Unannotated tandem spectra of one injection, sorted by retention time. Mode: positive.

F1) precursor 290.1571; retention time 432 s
44.0514: 7; 46.0682: 5
70.0666: 54; 72.0819: 100
85.0393: 10; 112.0890: 10
170.0619: 10; 175.1243: 12
210.0904: 7; 290.1550: 7

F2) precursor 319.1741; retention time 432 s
84.0843: 41; 126.0566: 100
129.1060: 24; 130.0947: 24
138.0595: 24; 145.0634: 24
147.1188: 38; 150.0584: 49
168.0683: 82; 206.0321: 60

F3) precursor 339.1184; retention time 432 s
72.0819: 83; 84.0456: 5
113.0372: 7; 153.0706: 8
155.0855: 53; 156.0917: 7
170.0601: 43; 181.0657: 100
182.0713: 13; 256.0991: 26

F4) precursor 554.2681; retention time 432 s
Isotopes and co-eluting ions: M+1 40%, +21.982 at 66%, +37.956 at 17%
72.0843: 12; 155.0907: 18
170.0637: 12; 181.0657: 18
195.1279: 12; 213.1325: 34
310.1814: 100; 328.1718: 12
342.1391: 12; 439.1886: 18

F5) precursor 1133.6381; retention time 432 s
272.1723: 100; 470.2493: 65
488.2529: 49; 497.2906: 65
568.3265: 81; 569.3488: 34
1131.2035: 76; 1131.3358: 66
1131.4823: 77; 1131.6383: 90

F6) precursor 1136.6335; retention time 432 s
272.1677: 64; 470.2493: 36
488.2435: 33; 497.2968: 62
568.3299: 100; 569.3287: 26
1131.2035: 26; 1131.3547: 33
1134.3252: 33; 1136.6221: 36

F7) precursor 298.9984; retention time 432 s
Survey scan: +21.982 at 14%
86.0883: 33; 95.0616: 33
136.0670: 33; 136.9388: 100
137.0606: 33; 192.1201: 33
194.1043: 33; 196.9597: 67
235.0495: 33; 240.1031: 33

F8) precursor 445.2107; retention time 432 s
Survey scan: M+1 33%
70.0678: 60; 112.0547: 100
141.1145: 40; 148.0680: 60
152.0620: 40; 169.1083: 40
181.1072: 60; 219.1030: 100
276.1584: 60; 280.1382: 60

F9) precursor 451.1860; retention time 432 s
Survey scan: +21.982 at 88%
84.0481: 54; 112.0547: 27
126.0582: 99; 133.0689: 27
136.0653: 54; 138.0611: 27
168.0719: 27; 204.0960: 79
231.0654: 100; 248.0952: 68

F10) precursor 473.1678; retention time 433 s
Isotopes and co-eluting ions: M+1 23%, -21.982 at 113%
123.0577: 24; 143.0359: 12
226.0808: 12; 243.1045: 30
253.0539: 12; 269.0789: 12
275.1177: 12; 312.1273: 12
358.1345: 71; 473.1609: 100

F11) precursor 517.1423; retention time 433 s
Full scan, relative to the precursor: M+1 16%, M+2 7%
72.0831: 5; 136.0653: 88
170.0637: 26; 348.0836: 100

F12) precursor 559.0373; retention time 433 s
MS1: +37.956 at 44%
136.0686: 25; 136.9405: 12
170.0618: 19; 234.9051: 12
276.3312: 12; 298.9924: 52
317.0052: 12; 348.0862: 100
396.9775: 46; 461.0482: 19

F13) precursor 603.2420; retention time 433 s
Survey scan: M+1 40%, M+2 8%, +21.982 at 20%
70.0678: 8; 127.0415: 8
147.0863: 12; 259.1034: 16
278.9234: 8; 291.1252: 8
327.1312: 100; 375.1812: 12
456.1756: 16; 585.2321: 12

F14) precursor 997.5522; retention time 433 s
214.0751: 25; 221.7739: 25
226.0681: 25; 257.0579: 25
272.1722: 100; 273.1631: 25
327.1414: 25; 332.1066: 25
470.2369: 50; 603.2482: 75

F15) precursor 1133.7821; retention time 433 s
272.1676: 100; 470.2399: 60
488.2495: 49; 497.2872: 57
568.3363: 91; 569.3385: 39
1131.1981: 89; 1131.3541: 39
1131.4866: 56; 1131.6189: 64

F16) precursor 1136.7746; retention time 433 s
272.1699: 79; 470.2399: 61
488.2526: 64; 497.2935: 50
568.3229: 90; 1131.7749: 40
1134.2111: 40; 1134.3436: 40
1134.4904: 40; 1136.7731: 100

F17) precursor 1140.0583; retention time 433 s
268.7746: 40; 272.1676: 60
1134.3341: 60; 1136.6357: 80
1136.7778: 80; 1136.9294: 60
1137.0575: 100; 1137.1996: 80
1137.3418: 100; 1137.4982: 60

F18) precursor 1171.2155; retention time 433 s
272.1722: 50; 277.2150: 50
360.7189: 50; 568.3397: 50
569.3217: 50; 1134.7649: 75
1139.9073: 100; 1140.0544: 75
1140.1920: 100; 1140.3297: 100

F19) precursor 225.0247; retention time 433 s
70.0701: 19; 88.0263: 19
90.0193: 100; 96.0851: 55
98.9928: 8; 101.0109: 11
134.0336: 11; 136.0292: 48
139.1282: 11; 208.1839: 8

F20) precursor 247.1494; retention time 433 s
70.0654: 29; 84.0442: 6
112.0457: 5; 116.0740: 5
136.0653: 100; 148.0697: 5
149.0735: 6

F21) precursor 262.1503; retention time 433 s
57.0362: 7; 60.0837: 7
84.0829: 100; 86.0987: 56
98.9900: 10; 136.0620: 10
158.9490: 10; 166.9622: 10
184.9745: 64; 202.9872: 10

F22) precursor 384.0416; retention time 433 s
97.0325: 7; 112.0531: 100
123.0624: 4; 156.9989: 4
270.0040: 7

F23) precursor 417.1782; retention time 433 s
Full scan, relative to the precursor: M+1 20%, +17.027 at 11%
70.0666: 100; 112.0576: 39
127.0922: 26; 155.0871: 52
172.0192: 26; 187.0753: 26
245.0849: 26; 270.0132: 26
284.1345: 39; 302.1476: 26

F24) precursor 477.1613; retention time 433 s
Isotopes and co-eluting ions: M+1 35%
43.9060: 4; 62.0539: 4
72.0807: 32; 80.9300: 4
84.0442: 4; 170.0618: 100
179.0553: 9; 284.1322: 9
305.0076: 13; 308.1030: 13

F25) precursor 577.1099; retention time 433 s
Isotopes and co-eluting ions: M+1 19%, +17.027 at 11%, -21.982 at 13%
72.0843: 100; 136.0767: 8
170.0654: 42; 183.1479: 8
247.8428: 8; 250.1113: 17
286.9820: 8; 313.9000: 8
328.0060: 17; 577.1041: 47

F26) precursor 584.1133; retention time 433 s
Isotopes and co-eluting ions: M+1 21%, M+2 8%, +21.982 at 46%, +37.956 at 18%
97.0325: 4; 112.0546: 100
177.0375: 4; 211.0365: 4
231.0546: 4; 288.0186: 4
311.8764: 4; 324.0702: 60
362.0038: 6; 577.1277: 4

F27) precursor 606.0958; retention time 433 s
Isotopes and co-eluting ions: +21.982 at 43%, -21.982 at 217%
112.0502: 13; 134.0385: 10
305.0100: 6; 324.0753: 10
329.9867: 6; 346.0518: 100
349.2092: 6; 444.0287: 13
588.1320: 6

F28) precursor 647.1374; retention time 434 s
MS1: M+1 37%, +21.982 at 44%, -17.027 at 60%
112.0531: 85; 136.0653: 6
141.1228: 6; 144.1271: 6
177.0263: 6; 212.8205: 6
215.1168: 6; 324.0652: 100
346.0518: 46; 442.9691: 11

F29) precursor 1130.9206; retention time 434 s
272.1674: 95; 273.1816: 23
470.2397: 54; 488.2555: 52
497.2995: 100; 498.2841: 19
568.3327: 100; 569.3416: 23
699.3869: 19; 927.5218: 19

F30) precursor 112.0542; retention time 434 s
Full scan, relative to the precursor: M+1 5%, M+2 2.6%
40.0206: 19; 42.0351: 19
43.0240: 10; 44.0141: 10
67.0311: 39; 68.0138: 19
69.0492: 19; 94.0435: 19
95.0260: 100; 112.0547: 29

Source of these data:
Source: Homo sapiens
Mass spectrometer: ABI Sciex 6600 TripleTOF
Preparation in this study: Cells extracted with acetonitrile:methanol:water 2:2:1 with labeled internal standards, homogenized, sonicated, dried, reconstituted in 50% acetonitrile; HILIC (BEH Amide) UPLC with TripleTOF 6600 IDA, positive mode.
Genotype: wild type
Strain: MCF-7
Material: breast cancer cells
This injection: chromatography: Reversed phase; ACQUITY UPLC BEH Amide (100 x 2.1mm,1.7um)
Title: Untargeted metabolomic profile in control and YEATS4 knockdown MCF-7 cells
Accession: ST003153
